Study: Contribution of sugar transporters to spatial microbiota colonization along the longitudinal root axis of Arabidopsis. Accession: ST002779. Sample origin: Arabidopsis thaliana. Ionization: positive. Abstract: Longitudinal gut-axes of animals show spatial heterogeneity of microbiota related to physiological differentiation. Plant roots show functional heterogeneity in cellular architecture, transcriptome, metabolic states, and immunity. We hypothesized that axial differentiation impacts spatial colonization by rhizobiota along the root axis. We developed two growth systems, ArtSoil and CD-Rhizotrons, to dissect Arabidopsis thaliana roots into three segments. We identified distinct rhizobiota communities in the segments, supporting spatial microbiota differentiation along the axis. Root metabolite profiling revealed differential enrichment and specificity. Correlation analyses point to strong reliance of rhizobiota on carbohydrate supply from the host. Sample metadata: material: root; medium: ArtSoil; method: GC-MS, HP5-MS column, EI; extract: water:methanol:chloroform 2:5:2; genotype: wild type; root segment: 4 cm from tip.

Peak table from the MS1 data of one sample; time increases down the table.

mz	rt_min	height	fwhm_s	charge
88.024	5.50	6.3e3	1	-
129.042	5.50	5.5e3	1	-
265.029	5.53	1.2e4	1	1
248.997	5.53	6.3e3	1	1
191.008	5.53	4.2e3	1	-
192.991	5.53	3.8e3	2	-
88.059	5.54	3.0e3	5	-
131.043	5.55	9.8e3	5	-
67.056	5.55	8.6e3	2	1
82.080	5.55	8.0e3	2	-
83.088	5.55	5.7e3	1	-
69.072	5.56	8.4e3	2	-
84.096	5.56	3.0e3	2	-
61.013	5.56	1.4e4	2	-
105.056	5.56	4.5e3	1	-
119.080	5.57	2.3e4	2	1
207.039	5.64	8.9e3	3	1
129.041	5.66	5.2e3	1	-
131.043	5.67	8.6e3	1	-
102.076	5.71	9.3e3	4	-
131.041	5.72	1.1e4	10	-
73.127	5.72	3.7e3	9	-
160.085	5.75	2.1e4	1	1
86.062	5.75	1.9e4	1	1
75.107	5.75	1.2e4	3	-
142.073	5.75	1.1e4	1	1
89.038	5.75	5.0e3	1	-
100.060	5.75	3.5e3	1	-
174.100	5.75	3.1e3	1	-
116.057	5.75	3.4e3	2	-
131.092	5.76	2.9e4	1	-
88.061	5.81	6.4e3	1	-
160.109	5.81	4.4e3	1	1
89.046	5.81	3.7e3	1	-
167.081	5.83	1.6e4	1	1
122.010	5.83	1.2e4	1	1
136.031	5.83	5.7e3	1	-
97.050	5.83	4.2e3	1	-
137.033	5.83	3.1e3	1	-
280.082	5.85	4.1e3	2	-
210.035	5.86	8.2e3	1	-
192.009	5.86	5.0e3	1	-
211.030	5.86	3.5e3	1	-
117.024	5.86	3.4e3	1	-
191.009	5.86	2.5e4	1	-
225.051	5.86	2.0e4	1	1
279.082	5.86	1.2e4	1	1
247.019	5.86	9.8e3	1	-
193.018	5.86	7.1e3	1	1
189.029	5.86	6.6e3	1	-
263.051	5.86	6.2e3	1	-
176.994	5.86	4.1e3	1	-
265.061	5.86	3.4e3	1	-
154.037	5.88	5.4e3	1	-
83.052	5.94	6.2e3	2	-
295.114	5.97	5.0e3	2	-
174.065	5.98	1.6e4	1	1
74.020	5.98	4.5e3	1	-
208.042	5.98	4.5e3	3	-
89.045	5.98	3.9e3	1	-
151.062	6.02	7.4e3	1	1
71.088	6.02	5.7e3	1	-
85.104	6.02	3.2e3	1	-
211.030	6.05	7.0e3	2	1
205.059	6.05	3.5e3	2	1
164.990	6.05	3.2e3	1	-
279.083	6.06	2.5e4	1	-
247.019	6.06	2.0e4	1	1
210.036	6.06	1.8e4	1	-
193.019	6.06	1.4e4	1	1
263.051	6.06	1.3e4	1	-
189.029	6.06	1.3e4	1	1
133.021	6.06	1.1e4	1	-
192.009	6.06	1.0e4	1	-
176.995	6.06	7.8e3	1	1
133.050	6.06	7.7e3	1	-
280.083	6.06	7.6e3	1	-
265.062	6.06	7.5e3	1	1
117.024	6.06	5.7e3	2	-
281.078	6.06	5.3e3	1	1
115.008	6.06	4.1e3	2	-
203.044	6.06	4.1e3	1	-
119.004	6.06	4.0e3	1	-
162.978	6.06	4.0e3	1	-
264.051	6.06	3.9e3	1	-
119.038	6.06	3.1e3	1	-
175.012	6.06	3.0e3	1	-
72.041	6.07	2.2e4	1	-
131.071	6.07	1.5e4	2	-
60.028	6.07	1.2e4	2	-
64.014	6.07	1.2e4	2	-
63.009	6.07	1.1e4	2	-
187.096	6.07	1.1e4	1	1
118.053	6.07	7.7e3	1	-
88.060	6.07	5.9e3	2	-
132.068	6.07	5.3e3	2	-
100.025	6.07	4.4e3	1	-
104.017	6.07	4.2e3	1	-
88.023	6.07	3.4e3	1	-
88.038	6.10	2.0e4	1	-
150.060	6.10	1.6e4	1	-
115.009	6.10	8.9e3	1	1
203.063	6.10	8.0e3	1	1
67.020	6.10	6.9e3	1	1
103.007	6.10	6.7e3	2	-
105.023	6.10	3.6e3	2	-
88.537	6.10	3.5e3	1	-
102.049	6.10	3.4e3	1	-
61.013	6.11	1.3e4	2	-
175.067	6.11	1.3e4	1	1
129.042	6.11	1.3e4	1	-
75.107	6.11	1.3e4	1	-
193.097	6.11	1.2e4	2	-
101.045	6.11	1.1e4	1	-
66.524	6.11	9.3e3	1	-
151.049	6.11	8.4e3	1	-
87.029	6.11	4.7e3	1	-
70.025	6.11	4.7e3	1	-
71.034	6.11	3.8e3	1	-
74.974	6.11	3.0e3	1	-
129.076	6.12	8.9e3	1	-
143.057	6.12	3.5e3	2	1
173.106	6.12	4.6e3	2	1
108.029	6.13	6.2e3	2	-
118.054	6.13	5.0e3	1	-
60.029	6.13	4.0e3	3	-
242.091	6.13	3.6e3	1	-
115.061	6.14	2.3e4	1	1
168.071	6.14	8.5e3	2	1
153.053	6.15	1.1e4	1	1
221.093	6.17	6.6e3	1	1
131.042	6.18	8.6e3	1	-
129.041	6.20	7.2e3	1	-
73.127	6.20	4.3e3	4	-
132.061	6.20	3.5e3	1	-
117.041	6.20	2.8e4	1	-
131.052	6.20	1.4e4	1	-
75.107	6.20	1.1e4	1	-
118.048	6.20	4.4e3	1	-
81.072	6.20	3.5e3	2	-
105.037	6.25	3.5e3	1	-
177.082	6.26	2.0e4	1	1
66.023	6.26	1.9e4	1	-
205.078	6.26	1.2e4	1	1
133.051	6.26	1.1e4	1	-
161.087	6.26	7.4e3	1	-
150.059	6.26	4.4e3	2	-
207.040	6.27	1.2e4	2	-
281.114	6.27	3.8e3	1	-
193.017	6.27	3.6e3	1	-
237.056	6.27	3.9e3	1	-
209.031	6.27	3.0e3	2	-
129.077	6.33	3.6e3	2	-
156.089	6.39	4.2e3	1	-
154.037	6.39	8.5e3	1	1
71.063	6.40	1.0e4	1	-
110.025	6.40	8.8e3	2	-
128.087	6.40	7.6e3	2	-
217.079	6.41	8.7e3	1	1
69.043	6.41	3.7e3	1	-
100.090	6.41	3.2e3	2	-
170.031	6.41	5.0e3	1	1
79.125	6.43	4.6e3	6	-
115.061	6.45	5.2e3	2	-
130.077	6.46	1.3e4	1	-
173.105	6.46	1.2e4	1	1
155.094	6.46	8.0e3	1	1
117.076	6.46	7.9e3	1	-
144.101	6.46	4.2e3	1	-
154.037	6.46	1.9e4	1	1
201.137	6.50	4.9e3	1	1
113.100	6.51	2.2e4	1	1
95.088	6.51	9.6e3	1	1
79.124	6.51	4.4e3	1	-
71.088	6.52	4.9e3	1	-
135.049	6.54	3.1e3	3	-
105.037	6.54	2.6e4	2	1
136.054	6.54	5.8e3	2	1
187.158	6.56	8.6e3	1	1
151.046	6.56	1.4e4	1	-
103.060	6.56	5.3e3	2	1
274.063	6.56	3.8e3	1	-
244.052	6.56	2.5e4	1	1
152.003	6.56	3.4e3	1	-
190.114	6.57	4.5e3	2	-
100.060	6.57	3.1e3	2	-
103.022	6.58	3.1e3	1	-
67.056	6.58	3.0e3	2	-
133.047	6.58	3.4e3	2	-
204.094	6.59	1.7e4	1	1
117.041	6.69	3.2e3	3	-
142.072	6.70	3.7e3	2	-
155.021	6.75	1.0e4	1	1
240.040	6.75	8.0e3	1	-
278.115	6.75	5.5e3	2	1
105.022	6.75	4.3e3	1	-
88.022	6.75	3.2e3	1	-
102.077	6.75	2.9e4	2	-
83.088	6.75	1.2e4	2	1
225.067	6.75	7.1e3	1	-
